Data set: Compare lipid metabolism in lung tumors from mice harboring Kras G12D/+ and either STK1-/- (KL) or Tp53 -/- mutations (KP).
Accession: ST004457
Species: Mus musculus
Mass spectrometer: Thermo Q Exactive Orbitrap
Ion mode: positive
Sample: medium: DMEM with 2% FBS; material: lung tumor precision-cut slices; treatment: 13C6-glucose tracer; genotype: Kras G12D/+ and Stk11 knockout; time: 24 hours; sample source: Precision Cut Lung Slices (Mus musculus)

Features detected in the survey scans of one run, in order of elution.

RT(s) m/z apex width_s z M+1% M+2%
758 1490.189 1.2e6 5 1 73 -
758 816.588 1.2e6 4 - - -
758 540.503 3.9e6 5 1 37 -
758 1504.111 2.6e6 4 1 109 -
758 1466.185 2.1e6 7 1 76 41
758 956.806 1.6e6 16 - - -
758 1496.144 1.1e6 5 - - -
758 827.625 1.1e6 7 - - -
758 1436.104 7.4e5 5 - - -
759 756.634 4.1e6 8 1 47 -
759 611.534 3.7e6 6 1 47 -
759 1498.156 1.9e6 5 1 74 49
759 1492.203 1.6e6 4 1 95 -
759 808.621 1.4e6 6 - - -
759 1448.140 1.3e6 5 1 86 56
759 788.543 8.6e5 18 - - -
759 838.559 8.2e5 7 - - -
759 1563.155 7.8e5 10 1 152 -
759 1470.130 7.5e5 9 - - -
759 728.607 7.3e5 6 - - -
759 1521.108 1.4e6 7 1 91 74
759 535.472 7.5e5 4 - - -
760 813.769 6.4e6 16 - - -
760 825.773 4.0e6 20 1 39 -
760 573.487 2.9e6 6 1 50 -
760 576.497 2.1e6 6 1 50 -
760 846.636 1.6e6 11 1 55 -
760 903.810 1.2e6 15 - - -
760 689.513 1.1e6 4 - - -
760 827.663 8.2e5 8 - - -
760 1545.108 7.8e5 11 - - -
760 690.542 7.5e5 5 - - -
760 551.503 7.3e5 6 - - -
760 1606.214 6.2e5 8 1 113 -
760 1342.927 3.4e6 4 1 100 52
760 1528.110 2.3e6 8 1 114 -
760 1478.094 1.6e6 5 1 78 -
760 957.809 1.1e6 20 - - -
760 1542.217 1.1e6 6 1 103 62
760 692.523 8.5e5 6 - - -
760 867.648 7.6e5 18 - - -
761 848.615 4.0e6 6 1 64 -
761 872.760 3.4e6 21 - - -
761 707.568 3.0e6 6 1 37 -
761 607.391 1.5e6 6 - - -
761 802.641 1.1e6 5 - - -
761 591.498 9.9e5 13 - - -
761 856.814 9.7e5 16 - - -
761 722.501 8.1e5 3 - - -
761 1339.882 7.2e5 7 1 109 -
761 779.567 5.9e6 3 1 35 14
761 798.540 3.0e6 6 1 57 -
761 1552.111 1.8e6 4 1 113 72
761 703.574 1.8e6 14 - - -
761 685.435 1.7e6 5 1 53 -
761 1546.118 1.5e6 5 1 89 73
761 1588.166 1.5e6 4 1 103 74
761 758.646 1.2e6 8 - - -
761 723.510 1.0e6 4 - - -
761 1544.106 8.0e5 9 - - -
761 753.632 7.6e5 2 - - -
761 563.539 7.5e5 6 - - -
762 1624.222 9.9e5 8 1 76 -
762 808.775 7.2e5 16 - - -
762 912.647 6.0e5 10 - - -
762 835.668 4.7e6 7 1 46 20
762 814.773 3.8e6 15 - - -
762 1558.212 2.5e6 9 1 92 -
762 1509.202 2.4e6 5 - - -
762 524.540 1.3e6 4 1 46 -
762 1562.224 9.9e5 5 - - -
762 1482.120 8.4e5 3 - - -
762 1511.125 6.3e5 6 - - -
763 548.540 5.7e6 5 1 44 12
763 566.550 5.2e6 5 1 42 -
763 730.564 2.2e6 9 - - -
763 735.607 1.5e6 4 1 44 -
763 745.669 1.3e6 23 - - -
763 1511.208 1.0e6 6 1 84 61
763 1566.174 9.6e5 7 - - -
763 624.236 7.8e5 5 - - -
763 629.550 7.7e5 5 - - -
763 1574.211 2.3e6 5 1 82 -
763 665.513 2.1e6 6 - - -
763 1508.198 1.5e6 5 - - -
763 1134.787 1.2e6 5 1 96 -
763 634.530 6.7e5 4 - - -
764 772.634 3.3e6 4 - - -
764 782.667 1.2e6 7 - - -
764 598.540 1.0e6 17 - - -
764 1598.206 7.0e5 6 - - -
765 668.523 1.4e6 6 - - -
765 1483.180 1.1e6 19 - - -
765 1578.223 8.9e5 5 - - -
765 647.503 7.6e5 5 - - -
765 776.646 6.0e6 6 - - -
765 1524.194 5.8e6 4 1 96 68
765 775.644 5.7e6 7 - - -
765 774.641 5.6e6 6 - - -
765 720.555 3.4e6 6 1 46 -
765 789.690 2.3e6 6 1 65 96
765 1538.151 2.2e6 6 1 83 -
765 723.564 1.4e6 6 - - -
765 784.673 1.1e6 4 - - -
765 1573.187 8.7e5 9 - - -
765 1520.172 7.1e5 3 - - -
766 784.582 6.2e6 7 1 45 -
766 1514.151 5.5e6 5 1 89 65
766 771.630 4.1e6 7 - - -
766 773.638 3.9e6 6 - - -
766 770.626 3.7e6 6 - - -
766 781.663 2.9e6 6 - - -
766 793.703 2.5e6 6 - - -
766 1530.122 2.4e6 8 1 90 47
766 800.556 1.7e6 9 1 52 -
766 1496.162 1.7e6 6 1 87 -
766 1481.114 1.1e6 9 - - -
766 666.517 9.7e5 6 - - -
766 936.749 9.5e5 9 - - -
766 1582.212 9.3e5 22 1 108 -
766 816.587 9.2e5 6 - - -
766 1455.100 7.0e5 5 - - -
766 1491.153 6.3e5 7 - - -
766 777.650 5.8e6 6 1 64 85
766 1504.110 5.3e6 5 1 91 51
766 781.583 5.1e6 5 1 33 15
766 802.574 3.4e6 6 1 52 -
766 787.683 1.6e6 5 1 70 -
766 783.670 1.2e6 7 - - -
766 1563.223 7.1e5 5 - - -
767 755.568 5.9e6 3 1 27 -
767 774.540 5.3e6 6 1 53 -
767 907.793 2.1e6 23 - - -
767 866.644 1.1e6 14 - - -
767 851.709 7.4e5 10 - - -
767 820.586 4.1e6 6 1 60 22
767 1480.109 1.3e6 10 - - -
767 567.539 9.4e5 3 - - -
767 1482.122 7.3e5 2 - - -
768 561.519 6.2e6 5 1 37 -
768 732.590 4.8e6 6 - - -
768 744.665 2.5e6 18 - - -
768 541.482 1.7e6 5 - - -
768 573.559 1.6e6 5 - - -
768 855.811 1.6e6 19 - - -
768 550.562 1.6e6 4 - - -
768 563.464 1.4e6 5 - - -
768 535.512 1.4e6 5 - - -
768 544.542 1.3e6 5 1 52 -
768 975.821 1.3e6 11 1 53 -
768 581.586 9.5e5 4 - - -
768 570.549 8.9e5 3 - - -
768 687.628 8.6e5 5 - - -
768 911.825 7.4e5 31 - - -
768 853.803 6.8e5 23 - - -
768 568.542 6.3e5 3 - - -
768 599.610 6.5e6 5 1 54 10
768 780.585 5.9e6 7 - - -
768 538.522 3.3e6 4 1 31 -
768 536.515 3.1e6 5 1 47 -
768 534.508 2.4e6 5 - - -
768 641.513 2.2e6 5 1 54 -
768 540.528 2.2e6 5 1 29 -
768 644.523 2.0e6 5 1 58 -
768 546.549 2.0e6 4 1 43 -
768 548.555 1.8e6 5 1 52 -
768 532.502 1.8e6 4 - - -
768 542.535 1.4e6 5 - - -
768 571.552 1.3e6 5 1 56 -
768 530.495 1.3e6 5 - - -
768 531.498 1.2e6 5 - - -
768 533.505 1.1e6 5 - - -
768 575.566 1.1e6 4 - - -
768 529.491 1.0e6 4 - - -
768 569.545 1.0e6 5 - - -
768 552.569 9.7e5 5 - - -
768 854.718 9.1e5 10 1 67 -
768 585.599 8.7e5 5 - - -
768 544.492 7.6e5 4 - - -
768 587.606 6.5e5 3 - - -
769 581.599 6.5e6 5 1 49 18
769 811.748 1.1e6 7 - - -
769 853.681 1.1e6 7 1 64 88
769 626.513 9.4e5 4 - - -
769 857.694 8.6e5 4 - - -
769 893.832 4.2e6 13 1 63 24
769 733.593 2.3e6 7 - - -
769 925.725 1.4e6 6 1 59 -
769 910.821 1.2e6 7 - - -
769 623.503 9.9e5 5 - - -
769 851.675 9.0e5 5 1 72 -
770 1540.166 2.7e6 5 1 74 61
770 774.626 2.7e6 6 - - -
770 1551.212 2.6e6 6 - - -
770 852.773 1.8e6 15 1 41 -
770 807.634 1.6e6 6 1 57 -
770 928.734 1.3e6 9 - - -
770 1601.224 1.2e6 14 1 49 68
770 851.634 1.1e6 6 - - -
770 928.832 1.1e6 17 - - -
770 620.523 9.4e5 8 - - -
770 889.650 9.2e5 6 - - -
770 847.640 8.5e5 7 - - -
770 783.601 6.8e5 2 - - -
770 617.513 2.9e6 6 1 40 -
770 1584.230 1.3e6 10 1 130 69
770 702.320 8.9e5 4 - - -
770 838.558 8.4e5 8 - - -
771 637.550 4.8e6 6 1 40 12
771 802.662 1.7e6 5 - - -
771 735.607 1.4e6 6 - - -
771 1498.119 1.4e6 4 1 89 93
771 1548.190 1.0e6 6 1 96 -
771 1599.212 9.1e5 5 - - -
771 613.555 6.0e5 5 - - -
771 1550.208 2.8e6 6 - - -
771 803.666 2.1e6 5 1 74 -
771 1552.215 1.8e6 5 1 119 80
771 1566.182 1.4e6 7 1 85 73
771 850.631 1.4e6 6 - - -
771 951.800 1.2e6 10 - - -
771 799.652 1.0e6 5 - - -
771 1506.184 7.8e5 6 - - -
771 847.662 7.7e5 8 - - -
772 730.574 3.1e6 8 1 67 -
772 805.673 2.6e6 6 1 45 57
772 711.566 2.4e6 6 1 34 -
772 1492.129 2.2e6 4 1 89 59
772 801.658 1.6e6 5 - - -
772 574.555 1.4e6 4 - - -
772 1524.135 1.3e6 4 1 89 69
772 800.655 1.2e6 4 - - -
772 758.606 1.1e6 7 1 54 -
772 775.630 1.0e6 6 - - -
772 908.797 8.0e5 23 - - -
772 515.412 7.5e5 5 - - -
772 1534.176 3.9e6 4 1 68 50
772 605.550 3.7e6 6 1 41 -
772 708.556 2.4e6 9 1 66 -
772 1600.222 1.2e6 11 - - -
772 798.649 9.8e5 4 - - -
772 826.572 7.5e5 5 1 71 -
773 1584.187 1.6e6 5 1 107 97
773 1522.176 1.5e6 5 1 92 -
773 1626.239 3.2e6 5 1 100 68
773 1573.260 1.8e6 8 1 80 58
773 1542.143 1.5e6 4 1 86 59
773 592.566 1.1e6 5 1 37 -
774 769.621 6.2e6 8 - - -
774 1557.231 2.5e6 5 1 114 67
774 808.665 1.7e6 6 1 55 -
774 818.565 1.6e6 8 1 54 -
774 1589.236 1.1e6 6 1 78 -
774 1521.165 9.7e5 5 - - -
774 1598.208 8.6e5 5 - - -
774 829.727 7.3e5 7 - - -
774 1507.187 6.1e5 6 - - -
774 1607.243 3.1e6 5 1 101 61
774 655.566 1.2e6 7 1 54 -
774 785.579 9.0e5 30 - - -
774 1593.163 7.8e5 5 1 57 -
775 1649.292 2.6e6 5 1 112 72
775 825.714 8.1e5 4 - - -
776 1563.225 8.4e5 9 1 137 -
776 827.721 7.3e5 6 - - -
776 946.718 2.3e6 4 1 65 -
776 716.558 2.2e6 7 1 48 -
776 823.708 8.7e5 5 - - -
776 808.622 6.7e5 9 - - -
777 599.574 7.7e5 7 - - -
777 595.561 7.4e5 3 1 56 -
777 1626.342 6.1e5 4 - - -
777 781.594 4.4e6 6 - - -
777 562.531 9.8e5 5 - - -
777 1545.229 9.2e5 6 1 108 -
777 1136.802 7.0e5 5 1 74 -
778 777.619 1.8e6 6 - - -
778 783.601 1.7e6 6 1 49 -
778 860.612 1.7e6 12 1 53 -
778 564.537 1.1e6 5 - - -
778 570.508 1.0e6 7 1 41 -
778 774.637 8.8e5 6 - - -
778 560.524 8.6e5 4 - - -
778 597.568 7.4e5 7 - - -
778 868.605 6.9e5 23 - - -
778 566.544 6.7e5 4 - - -
778 568.566 6.1e6 6 1 47 13
778 567.498 3.8e6 7 1 41 10
778 849.623 1.4e6 5 - - -
778 938.663 8.5e5 6 1 79 -
779 790.575 1.5e6 7 - - -
779 820.584 1.3e6 5 1 54 -
779 847.639 7.8e5 6 - - -
779 589.480 3.5e6 5 1 35 -
779 827.635 7.1e5 7 - - -
779 592.490 7.0e5 5 - - -
779 605.454 6.9e5 4 - - -
780 862.631 4.1e6 6 1 65 -
780 600.570 2.3e6 5 1 43 -
780 954.723 9.0e5 5 1 79 -
780 704.577 7.0e5 22 - - -
780 839.562 6.5e5 11 - - -
780 618.581 3.3e6 5 1 42 -
780 1339.882 2.4e6 9 1 80 37
780 813.609 1.7e6 8 - - -
780 882.754 1.6e6 14 1 53 -
780 760.620 1.5e6 8 1 44 -
780 945.773 6.4e5 12 - - -
781 626.512 3.3e6 5 - - -
781 885.763 2.1e6 10 1 54 -
781 671.583 1.7e6 4 1 46 69
781 826.631 1.2e6 7 - - -
781 791.579 8.8e5 5 - - -
781 742.573 8.0e5 15 - - -
781 1573.428 7.6e5 12 1 115 -
781 856.774 7.5e5 14 1 68 -
781 590.514 6.7e5 5 - - -
781 670.579 6.5e5 4 - - -
781 872.652 6.0e5 6 - - -
781 903.811 6.0e5 9 - - -
781 663.495 5.6e6 5 1 46 14
781 623.503 4.9e6 5 1 52 13
781 666.505 3.6e6 5 1 45 -
781 775.594 1.3e6 7 1 48 -
781 621.485 1.1e6 6 1 57 -
781 675.597 1.1e6 5 - - -
781 679.469 9.9e5 5 - - -
781 872.615 9.7e5 7 1 55 -
781 665.563 8.6e5 3 1 69 92
781 669.576 8.5e5 5 - - -
781 994.717 7.0e5 5 - - -
781 718.597 6.3e5 4 - - -
781 682.479 6.3e5 3 - - -
782 799.640 1.8e6 13 - - -
782 810.636 7.5e5 6 - - -
782 721.608 7.4e5 5 - - -
782 846.600 1.6e6 6 1 54 -
782 627.516 1.4e6 5 - - -
782 793.593 7.3e5 16 - - -
783 791.562 1.6e6 33 - - -
783 929.833 9.6e5 25 1 59 105
783 917.673 8.6e5 5 1 63 -
783 914.663 2.3e6 7 1 67 29
783 1575.428 7.3e5 19 - - -
783 870.621 6.8e5 13 1 82 -
783 953.826 6.4e5 10 - - -
784 888.647 2.5e6 6 1 52 -
784 837.618 1.7e6 13 - - -
784 836.542 1.8e6 74 1 51 -
784 841.578 8.3e5 14 - - -
784 770.650 8.0e5 10 - - -
784 844.604 6.4e5 10 - - -
785 790.559 3.6e6 28 - - -
785 848.652 3.1e6 10 1 61 20
785 854.719 1.6e6 15 - - -
785 821.651 1.5e6 12 1 44 -
785 813.547 1.1e6 24 - - -
785 869.663 9.3e5 10 - - -
785 798.637 4.4e6 12 - - -
785 776.616 3.5e6 7 - - -
785 788.543 1.2e6 25 - - -
785 829.678 1.1e6 9 - - -
785 531.462 9.8e5 24 - - -
785 980.863 9.4e5 24 - - -
785 870.694 6.1e5 8 1 88 -
786 804.590 2.9e6 6 1 52 -
786 756.591 1.6e6 5 - - -
786 811.748 1.1e6 13 - - -
786 647.583 9.3e5 5 1 51 77
786 951.802 8.0e5 7 - - -
786 651.597 7.5e5 4 - - -
787 704.558 3.2e6 6 1 37 -
787 851.709 1.4e6 13 1 70 -
787 1021.804 9.5e5 17 - - -
787 641.563 6.3e5 4 - - -
787 642.505 4.0e6 6 1 44 -
787 1023.811 2.2e6 18 - - -
787 913.805 1.5e6 21 - - -
787 592.530 1.2e6 4 1 42 -
788 602.513 6.6e6 5 1 41 -
788 640.602 3.1e6 18 - - -
788 655.469 1.5e6 4 1 37 -
788 859.666 7.2e5 8 - - -
788 645.577 6.9e5 3 1 65 -
788 976.744 6.3e5 17 - - -
788 694.649 6.2e6 22 1 50 -
788 572.525 1.6e6 5 1 35 -
788 824.649 1.2e6 3 - - -
788 855.723 1.2e6 13 - - -
788 689.644 1.1e6 5 1 47 -
788 694.598 9.1e5 7 1 48 -
788 692.521 8.3e5 7 - - -
788 886.629 8.2e5 10 - - -
788 809.742 6.6e5 21 - - -
788 762.528 6.1e5 4 - - -
788 814.558 6.0e5 14 - - -
789 867.657 2.9e6 13 1 49 -
789 912.802 2.3e6 23 - - -
789 798.601 2.2e6 9 1 49 -
789 649.518 1.2e6 5 1 65 -
